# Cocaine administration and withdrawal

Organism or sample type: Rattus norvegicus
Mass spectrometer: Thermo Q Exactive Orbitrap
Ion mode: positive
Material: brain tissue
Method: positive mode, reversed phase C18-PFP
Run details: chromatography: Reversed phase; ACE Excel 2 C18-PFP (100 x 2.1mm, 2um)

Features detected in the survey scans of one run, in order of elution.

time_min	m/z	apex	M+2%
0.94	576.8	5.0e4	-
0.94	391.1	4.2e4	14
0.94	736.4	3.6e4	-
0.94	194.1	3.9e4	-
0.94	231.2	3.7e4	-
0.95	141.1	1.3e5	-
0.95	257.1	8.2e4	-
0.95	686.1	4.0e4	-
0.96	154.1	1.0e5	-
0.96	666.1	9.1e4	-
0.96	260.2	4.5e4	-
0.96	463.6	3.7e4	-
0.96	261.3	3.6e4	-
0.96	456.1	3.2e4	-
0.96	534.1	8.8e4	-
0.96	207.1	7.1e4	-
0.96	247.2	3.5e4	-
0.97	209.8	1.3e5	-
0.98	234.1	1.3e5	-
0.98	360.5	1.1e5	-
0.98	319.0	4.8e4	-
0.98	521.8	4.5e4	-
0.99	233.1	4.0e4	-
0.99	910.1	4.0e4	-
0.99	389.0	3.5e4	-
0.99	298.0	3.2e4	-
1.01	265.2	5.8e4	-
1.01	312.0	5.0e4	-
1.01	212.1	4.9e4	-
1.01	424.9	3.4e4	15
1.01	261.9	6.9e4	-
1.01	157.2	4.7e4	-
1.02	946.1	1.2e5	16
1.02	91.2	1.1e5	-
1.02	219.1	5.8e4	-
1.02	242.6	5.0e4	-
1.03	443.2	3.4e4	-
1.03	148.1	1.1e5	-
1.03	273.9	5.0e4	-
1.03	926.9	3.6e4	-
1.03	849.0	3.3e4	-
1.04	164.1	3.6e4	-
1.06	245.1	1.2e5	-
1.06	810.8	1.2e5	10
1.06	856.1	5.7e4	-
1.06	882.1	5.5e4	18
1.07	227.5	8.8e4	-
1.07	454.2	7.6e4	-
1.07	641.5	6.1e4	-
1.07	247.1	5.1e4	-
1.07	167.1	5.0e4	-
1.07	642.2	5.0e4	-
1.07	926.7	3.8e4	-
1.09	168.1	6.8e4	-
1.09	205.2	5.2e4	-
1.09	252.2	4.0e4	-
1.10	338.9	1.2e5	-
1.10	203.2	8.7e4	-
1.10	192.2	5.3e4	-
1.10	108.3	4.1e4	-
1.10	229.9	3.7e4	-
1.10	313.8	4.9e4	-
1.10	109.1	4.4e4	-
1.11	852.2	5.9e4	-
1.11	927.6	5.8e4	-
1.11	371.1	4.5e4	-
1.11	187.0	4.1e4	-
1.12	185.1	1.2e5	-
1.12	352.8	7.8e4	-
1.12	933.2	6.9e4	-
1.12	849.0	4.5e4	-
1.12	503.4	4.2e4	-
1.12	369.9	3.3e4	-
1.12	924.6	8.0e4	-
1.12	840.3	6.6e4	26
1.12	981.1	4.9e4	-
1.12	839.5	4.2e4	-
1.13	107.2	1.1e5	-
1.13	136.2	1.0e5	-
1.13	328.0	5.0e4	-
1.14	656.4	1.3e5	-
1.14	304.0	7.1e4	-
1.14	916.6	5.7e4	-
1.14	212.8	5.6e4	-
1.14	653.4	4.4e4	-
1.14	825.4	3.3e4	-
1.14	983.4	3.3e4	-
1.14	301.6	1.2e5	-
1.14	652.8	5.4e4	-
1.15	296.9	8.0e4	-
1.15	298.8	5.5e4	-
1.15	300.4	4.5e4	-
1.15	485.1	4.4e4	-
1.15	297.8	1.2e5	-
1.15	316.8	1.1e5	30
1.15	285.9	7.1e4	-
1.15	261.2	6.7e4	-
1.16	247.2	1.3e5	-
1.16	990.2	1.0e5	-
1.16	250.1	9.3e4	-
1.16	415.6	8.6e4	-
1.16	262.2	7.7e4	-
1.16	454.2	5.7e4	-
1.16	215.2	5.3e4	-
1.16	350.0	4.1e4	-
1.16	333.7	3.8e4	-
1.17	258.1	8.3e4	-
1.17	224.2	6.9e4	-
1.17	113.3	5.5e4	-
1.17	189.2	4.6e4	-
1.19	88.2	5.4e4	-
1.20	80.3	5.1e4	-
1.20	596.4	3.6e4	-
1.22	324.0	8.3e4	-
1.22	286.4	3.6e4	-
1.22	594.2	3.5e4	-
1.22	576.8	3.4e4	-
1.22	96.7	8.1e4	-
1.22	228.2	3.6e4	-
1.22	235.9	3.2e4	-
1.23	211.1	5.3e4	-
1.24	756.9	1.4e5	-
1.24	666.5	1.1e5	-
1.24	667.2	1.1e5	-
1.24	648.9	8.2e4	6
1.24	684.5	4.2e4	-
1.24	685.3	3.9e4	19
1.24	406.9	3.7e4	-
1.24	658.5	1.3e5	-
1.24	675.0	7.9e4	-
1.24	318.4	5.7e4	-
1.24	765.5	3.9e4	-
1.25	729.9	1.3e5	-
1.25	346.2	1.2e5	-
1.25	838.0	1.2e5	13
1.25	738.3	7.9e4	-
1.25	144.3	5.9e4	-
1.25	460.1	5.8e4	15
1.25	730.6	4.9e4	-
1.25	758.5	4.3e4	24
1.26	811.1	9.4e4	-
1.26	325.0	7.3e4	11
1.26	341.9	6.1e4	-
1.26	847.2	3.4e4	-
1.27	837.0	1.1e5	-
1.27	972.8	6.1e4	-
1.27	920.8	4.0e4	23
1.27	927.6	3.4e4	-
1.28	985.6	1.5e5	-
1.28	977.4	1.2e5	-
1.28	317.3	8.4e4	-
1.28	999.2	7.0e4	-
1.28	999.7	6.3e4	-
1.28	892.1	6.0e4	-
1.28	360.2	5.3e4	-
1.28	918.8	5.2e4	-
1.28	896.2	5.0e4	-
1.28	965.6	3.7e4	-
1.28	981.3	3.4e4	-
1.28	305.4	3.4e4	-
1.28	304.8	6.2e4	-
1.28	282.0	5.9e4	-
1.28	478.2	5.7e4	-
1.29	177.2	5.4e4	-
1.29	138.4	4.7e4	-
1.30	147.1	1.3e5	-
1.30	442.1	5.9e4	-
1.30	269.2	4.1e4	-
1.30	332.1	1.5e5	-
1.30	376.1	1.2e5	-
1.30	369.9	3.6e4	-
1.31	387.1	1.1e5	-
1.31	146.2	9.3e4	-
1.31	279.3	9.0e4	-
1.31	353.5	8.6e4	-
1.31	368.9	6.7e4	-
1.31	161.3	5.4e4	-
1.31	222.2	5.3e4	-
1.31	298.1	4.8e4	-
1.31	129.3	4.6e4	-
1.31	200.2	4.5e4	-
1.31	253.2	3.8e4	-
1.31	289.2	3.6e4	-
1.32	193.1	6.3e4	-
1.32	194.3	4.0e4	-
1.32	271.7	3.8e4	-
1.32	290.1	3.4e4	-
1.33	157.2	4.3e4	-
1.33	189.2	3.7e4	-
1.33	433.6	4.8e4	-
1.33	385.2	4.2e4	-
1.33	607.8	3.7e4	17
1.33	382.6	3.4e4	-
1.34	592.6	1.0e5	11
1.34	330.0	9.8e4	-
1.34	240.3	5.3e4	-
1.34	364.1	5.0e4	-
1.34	113.2	4.9e4	-
1.34	329.3	4.4e4	-
1.34	262.0	4.2e4	-
